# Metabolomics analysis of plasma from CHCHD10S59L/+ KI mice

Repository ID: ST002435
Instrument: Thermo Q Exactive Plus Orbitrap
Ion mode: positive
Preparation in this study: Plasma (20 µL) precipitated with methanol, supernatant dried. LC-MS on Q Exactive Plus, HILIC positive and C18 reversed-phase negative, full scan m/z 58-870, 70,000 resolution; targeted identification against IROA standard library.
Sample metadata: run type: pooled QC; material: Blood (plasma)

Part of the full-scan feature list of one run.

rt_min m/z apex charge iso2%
1.24 184.170 4.6e6 - -
1.24 79.055 4.2e6 - -
1.24 83.086 4.0e6 - -
1.24 69.070 3.6e6 - -
1.25 256.264 5.3e8 1 1
1.25 182.154 9.4e6 1 -
1.25 105.070 7.8e6 - -
1.25 123.117 6.8e6 - -
1.25 297.290 3.7e6 - -
1.25 280.264 3.1e8 1 -
1.25 387.194 2.1e7 1 9
1.25 324.291 8.9e6 1 -
1.25 366.301 6.2e6 1 -
1.25 228.233 2.6e7 1 -
1.25 208.134 6.7e6 1 -
1.25 169.123 6.5e6 - -
1.25 459.279 3.3e6 - -
1.25 139.112 3.2e6 - -
1.26 298.275 1.6e8 1 2
1.26 263.238 4.3e7 1 -
1.26 156.139 1.2e7 1 -
1.26 81.071 8.8e6 1 -
1.26 281.248 5.8e6 - -
1.26 340.305 5.2e6 - -
1.26 235.091 4.5e6 - -
1.26 310.275 3.5e6 - -
1.26 279.233 9.8e7 - -
1.26 243.211 4.4e6 - -
1.26 299.259 4.0e6 - -
1.26 414.323 3.2e6 - -
1.27 296.259 1.1e9 1 2
1.27 294.128 3.4e6 - -
1.27 339.302 2.0e7 - -
1.27 261.222 1.7e7 1 -
1.27 200.201 1.2e7 1 -
1.27 233.227 1.1e7 - -
1.27 245.227 1.1e7 1 -
1.27 282.244 1.0e7 1 -
1.27 251.238 9.6e6 1 -
1.28 280.236 1.9e7 - -
1.28 318.241 1.2e7 1 -
1.28 394.354 1.1e7 1 -
1.28 121.102 4.6e6 - -
1.28 277.101 2.5e7 1 6
1.28 341.317 6.5e6 1 -
1.28 377.327 5.9e6 1 -
1.29 278.249 3.5e7 1 -
1.29 270.243 2.3e7 1 -
1.29 293.212 1.9e7 1 -
1.29 256.228 3.5e6 - -
1.29 207.058 3.1e6 - -
1.29 310.238 1.0e8 1 3
1.29 292.228 7.2e7 1 -
1.29 275.201 6.4e6 1 -
1.29 380.338 4.2e6 1 17
1.29 237.185 3.4e6 - -
1.29 435.396 2.1e7 1 3
1.29 458.349 8.9e6 1 -
1.30 254.212 1.8e7 1 -
1.30 409.380 6.6e6 1 -
1.30 242.212 5.4e6 - -
1.30 251.103 4.1e6 - -
1.30 268.264 3.4e6 - -
1.31 193.159 1.1e7 1 -
1.31 211.170 8.8e6 1 -
1.31 478.199 3.4e6 1 -
1.31 228.196 8.3e7 1 1
1.31 175.149 1.0e7 1 -
1.31 254.248 7.0e6 - -
1.32 314.270 2.6e7 1 -
1.32 240.196 8.6e6 1 -
1.32 391.179 4.1e6 1 26
1.32 144.982 3.3e6 - -
1.32 123.081 3.2e6 - -
1.32 294.244 1.4e8 1 -
1.32 312.254 2.8e7 1 -
1.32 276.233 1.8e7 1 -
1.32 277.217 1.6e7 - -
1.32 438.380 1.4e7 1 -
1.32 161.133 4.1e6 - -
1.33 214.181 2.4e7 1 -
1.33 179.143 4.2e6 1 -
1.33 485.291 3.5e6 - -
1.33 197.154 3.5e6 1 -
1.33 393.195 1.4e7 1 31
1.33 144.139 1.0e7 1 -
1.33 328.249 5.9e6 1 -
1.33 142.159 4.5e6 - -
1.33 203.140 3.7e6 - -
1.33 251.086 3.6e6 - -
1.33 226.181 6.6e7 1 -
1.33 244.191 2.2e7 1 -
1.33 245.150 2.0e7 1 -
1.33 254.095 1.2e7 1 31
1.33 326.233 7.5e6 1 -
1.33 315.135 6.2e6 1 -
1.33 424.365 6.0e6 1 -
1.33 449.375 5.3e6 1 -
1.33 180.175 5.2e6 1 -
1.33 182.986 3.1e6 - -
1.34 200.165 3.7e7 1 -
1.34 183.138 6.4e6 1 -
1.34 212.165 2.1e7 1 -
1.34 502.375 1.1e7 1 6
1.34 324.218 3.5e6 - -
1.35 439.391 8.4e6 1 -
1.35 316.285 5.7e6 1 -
1.35 186.149 1.9e7 1 -
1.35 147.117 1.3e7 1 -
1.35 199.144 7.7e6 1 -
1.35 123.117 5.0e6 1 -
1.35 169.123 4.2e6 - -
1.35 268.228 4.0e6 1 -
1.36 198.149 6.7e7 1 1
1.36 210.149 4.4e7 1 -
1.36 228.160 3.8e7 1 -
1.36 182.154 3.3e7 1 -
1.36 202.144 1.6e7 1 -
1.36 135.117 1.6e7 1 -
1.36 165.128 1.3e7 1 -
1.36 181.123 1.3e7 1 -
1.36 216.160 9.5e6 1 -
1.36 181.026 7.2e6 - -
1.36 195.138 6.1e6 1 -
1.36 152.144 5.5e6 1 -
1.36 163.112 4.7e6 1 -
1.36 153.128 4.6e6 - -
1.36 196.134 3.5e6 - -
1.36 482.406 6.7e6 1 -
1.37 207.160 6.5e6 1 -
1.37 172.133 4.2e8 1 -
1.37 109.102 1.9e8 1 -
1.37 155.107 1.6e8 1 1
1.37 67.055 2.2e7 1 -
1.37 119.086 1.5e7 1 -
1.37 184.134 7.2e6 1 -
1.37 81.071 7.2e6 - -
1.37 127.112 5.1e6 - -
1.37 91.055 5.0e6 - -
1.37 174.055 4.5e6 - -
1.38 124.113 7.4e7 1 -
1.38 173.118 3.6e7 1 -
1.38 153.091 3.1e7 1 -
1.38 107.086 2.9e7 1 -
1.38 152.107 2.4e7 - -
1.38 118.066 2.3e7 1 -
1.38 137.096 1.8e7 1 -
1.38 171.150 8.4e6 - -
1.38 117.070 7.7e6 - -
1.38 154.123 5.6e6 - -
1.38 93.071 5.0e6 - -
1.38 111.081 5.0e6 - -
1.38 79.055 4.3e6 - -
1.38 97.102 4.3e6 - -
1.38 83.086 4.0e6 - -
1.38 170.118 4.7e8 1 -
1.38 188.129 8.8e7 1 -
1.38 142.123 8.6e7 1 -
1.38 95.086 3.3e7 1 -
1.38 125.097 2.8e7 1 -
1.38 353.281 2.7e7 1 3
1.38 135.081 2.1e7 1 -
1.38 381.312 2.0e7 1 -
1.38 297.255 1.9e7 1 -
1.38 339.265 1.8e7 1 -
1.38 141.091 1.8e7 1 -
1.38 530.316 1.6e7 1 35
1.38 365.281 8.8e6 1 -
1.38 464.284 6.1e6 1 -
1.38 546.401 4.5e6 1 -
1.38 526.433 4.4e6 1 -
1.38 272.201 4.3e6 1 -
1.38 171.102 4.2e6 - -
1.38 367.296 4.2e6 1 -
1.38 590.428 3.9e6 1 -
1.39 325.249 7.0e8 1 2
1.39 158.118 4.3e7 1 -
1.39 341.244 4.0e7 1 2
1.39 308.223 2.8e7 1 -
1.39 290.212 1.4e7 1 -
1.39 627.537 1.1e7 1 19
1.39 273.186 6.7e6 1 -
1.39 291.196 5.5e6 1 -
1.39 351.265 4.3e6 1 -
1.39 313.249 4.2e6 - -
1.39 262.217 3.6e6 1 -
1.39 500.306 3.5e6 1 -
1.39 263.201 3.1e6 - -
1.39 79.055 4.3e6 - -
1.39 223.053 3.7e6 - -
1.40 311.234 9.3e7 1 2
1.40 339.229 3.8e7 1 -
1.40 240.079 6.6e6 1 31
1.40 294.207 3.9e6 - -
1.40 478.365 5.5e6 1 -
1.41 327.229 2.0e7 1 -
1.41 343.260 5.2e6 1 -
1.41 309.218 4.1e6 1 -
1.42 347.232 9.2e6 1 -
1.42 759.516 5.6e6 1 16
1.43 231.106 2.3e7 1 5
1.43 167.107 4.6e6 1 -
1.43 210.110 4.1e6 1 -
1.44 160.134 3.7e7 1 -
1.44 143.107 7.3e6 - -
1.46 616.179 2.3e7 1 11
1.46 329.244 4.0e6 1 -
1.49 222.069 5.7e6 1 34
1.50 180.066 1.3e7 - -
1.51 105.034 1.5e7 1 -
1.52 254.095 1.1e7 1 30
1.52 114.092 3.6e6 1 -
1.56 370.307 7.3e6 1 -
1.59 326.379 6.8e6 1 -
1.60 220.118 2.4e7 - -
1.63 242.139 5.6e6 1 -
1.63 386.138 5.5e6 1 33
1.63 325.213 4.6e6 1 -
1.63 343.260 4.5e6 1 -
1.63 323.234 1.5e7 1 -
1.63 357.239 9.6e6 - -
1.63 297.218 6.7e6 1 -
1.63 309.218 5.3e6 1 -
1.63 201.160 3.8e6 - -
1.64 146.060 1.1e7 1 -
1.65 287.197 3.9e6 1 -
1.67 151.006 3.5e6 - -
1.68 113.035 1.8e7 - -
1.68 123.056 6.1e7 1 -
1.71 250.094 6.7e6 - -
1.75 159.052 4.3e6 - -
1.75 156.102 2.4e7 1 -
1.76 139.076 4.6e6 1 -
1.76 116.071 3.3e6 - -
1.77 97.065 3.7e6 1 -
1.78 325.249 8.2e6 1 -
1.78 296.259 3.4e6 1 -
1.80 186.113 8.9e6 1 -
1.84 240.079 7.6e6 1 31
1.85 153.066 5.2e6 1 -
1.86 115.051 8.1e6 1 -
1.86 90.056 3.2e6 1 -
1.87 325.249 5.4e6 1 -
1.87 133.061 4.3e6 1 -
1.89 121.040 1.4e7 1 -
1.90 195.123 9.8e6 - -
1.92 61.041 1.1e8 1 -
1.97 170.118 6.7e6 1 -
1.97 325.249 4.4e6 1 -
2.01 169.036 1.3e7 1 -
2.01 122.097 5.8e6 1 -
2.01 338.051 4.3e6 - -
2.01 446.055 3.9e6 - -
2.01 344.215 3.5e6 1 31
2.01 444.058 3.4e6 - -
2.01 340.048 3.4e6 - -
2.03 464.284 4.8e6 1 4
2.03 429.222 4.4e6 1 -
2.05 139.051 4.3e7 1 -
2.05 153.041 9.1e6 1 12
2.06 155.126 5.7e6 - -
2.06 137.096 3.7e6 1 3
2.06 247.014 3.1e6 1 5
2.06 430.127 5.9e6 1 31
2.07 171.149 1.3e8 1 -
2.07 214.155 9.4e7 1 -
2.07 154.123 5.7e7 - -
2.07 197.129 1.2e7 1 -
2.07 109.102 5.7e6 1 -
2.07 199.181 3.8e6 1 -
2.07 399.371 3.4e6 1 -
2.08 172.133 8.1e6 1 -
2.08 186.222 3.4e6 1 -
2.09 256.176 3.5e6 1 -
2.09 367.271 3.2e6 1 -
2.11 239.149 2.5e7 1 2
2.11 170.118 7.2e6 - -
2.11 325.249 6.1e6 1 -
2.11 498.290 6.4e6 1 -
2.11 516.300 4.8e6 1 -
2.13 533.327 8.2e6 1 4
2.13 480.279 1.6e7 1 3
2.15 375.211 1.4e8 1 2
2.17 158.118 6.5e6 - -
2.17 377.207 5.9e6 - -
2.18 141.091 9.1e6 - -
2.18 285.182 6.3e6 1 2
2.18 176.128 6.3e6 - -
2.19 137.046 1.7e7 1 -
2.21 153.066 1.6e7 1 -
2.21 154.050 6.2e6 1 -
2.21 136.040 4.3e6 - -
2.24 125.016 4.7e7 1 -
2.24 179.063 1.8e7 - -
2.25 224.084 2.6e8 1 32
2.25 207.058 9.3e7 1 31
2.25 200.140 1.4e7 1 -
2.25 140.107 5.8e6 - -
2.25 181.060 5.5e6 1 -
2.26 127.013 1.4e7 1 -
2.26 206.074 3.8e6 - -
2.28 74.097 3.6e6 - -
2.29 122.097 3.5e6 - -
2.30 116.071 3.2e6 1 -
2.30 157.134 1.3e7 - -
2.34 283.176 8.1e6 - -
2.35 300.202 5.4e6 1 -
2.36 431.238 5.6e6 1 4
2.38 242.139 9.1e6 1 -
2.38 245.150 5.9e6 1 -
2.40 416.112 6.2e6 1 31
2.42 203.053 1.0e7 1 -
2.44 240.171 6.2e6 1 -
2.46 137.046 1.2e7 1 -
2.49 180.033 4.3e6 1 -
2.50 198.098 8.9e6 1 -
2.50 180.087 6.6e6 1 -
2.50 85.029 3.2e6 1 -
2.50 145.050 3.2e6 1 -
2.53 289.177 4.5e6 1 -
2.54 162.076 4.0e6 - -
2.57 144.066 4.2e6 1 -
2.58 427.118 1.1e7 1 4
2.59 342.140 6.0e6 1 -
2.59 256.300 5.3e6 1 -
2.60 282.280 1.1e7 1 -
2.60 221.111 7.1e6 - -
2.60 325.249 6.6e6 1 -
2.60 170.118 6.0e6 1 -
2.60 296.259 4.2e6 - -
2.61 295.133 5.2e6 1 -
2.62 254.095 4.5e6 - -
2.64 333.164 2.5e7 - -
2.64 344.229 4.1e6 - -
2.64 325.249 4.0e6 1 -
2.77 462.268 9.1e6 1 -
2.77 499.293 4.0e6 1 -
2.77 481.282 3.3e6 1 -
2.77 516.300 1.4e7 1 4
2.78 533.327 3.3e7 1 3
2.78 498.290 1.4e7 - -
2.78 480.279 1.1e7 - -
2.86 134.082 3.5e6 - -
2.91 342.140 5.2e6 1 -
2.92 243.079 3.5e6 - -
2.92 118.087 3.2e6 - -
2.93 195.057 8.1e6 1 32
2.93 334.167 4.9e6 1 6
2.94 240.079 8.0e7 1 32
2.94 177.047 3.8e6 - -
2.95 389.190 4.5e6 1 -
2.97 127.013 1.3e7 - -
2.97 342.141 3.8e6 - -
2.98 181.060 3.8e6 1 -
2.99 222.086 3.9e6 - -
2.99 342.140 5.0e6 - -
2.99 388.255 4.3e6 - -
3.00 126.019 3.2e6 - -
3.02 319.148 1.5e7 - -
3.02 179.063 1.2e7 - -
3.03 207.058 3.4e7 - -
3.03 241.100 5.0e7 - -
3.03 238.100 1.1e9 1 -
3.03 220.089 1.2e7 1 -
3.04 125.016 4.4e7 - -
3.04 209.055 1.0e7 - -
3.04 320.152 3.2e6 - -
3.04 116.071 3.2e6 - -
3.04 171.149 1.4e7 - -
3.04 154.123 6.5e6 - -
3.06 208.061 4.7e6 - -
3.06 214.155 1.3e7 - -
3.10 130.087 5.4e6 - -
3.10 154.123 5.4e6 - -
3.11 130.050 3.4e6 - -
3.12 130.087 5.5e6 - -
3.12 240.097 3.6e8 - -
3.12 296.170 3.8e6 - -
3.12 306.136 3.7e6 - -
3.13 242.103 4.2e6 - -
3.15 154.123 5.4e6 - -
3.15 238.138 5.7e6 - -
3.16 305.133 2.0e7 - -
3.17 146.081 5.8e6 - -
3.18 122.097 3.2e6 - -
3.20 359.143 4.6e6 - -
3.22 116.071 3.2e6 1 -
3.23 303.117 5.4e6 1 -
3.25 150.113 1.2e7 1 1
3.25 146.082 5.5e6 - -
3.33 244.093 4.7e6 - -
3.33 487.180 4.3e6 1 5
3.39 112.051 2.4e7 1 -
3.44 170.082 1.0e7 1 -
3.56 305.133 3.6e7 1 4
3.62 160.076 4.7e6 - -
3.65 253.101 6.8e6 - -
3.67 339.229 8.3e7 1 2
3.75 114.067 2.1e8 1 2
3.75 227.126 7.9e6 - -
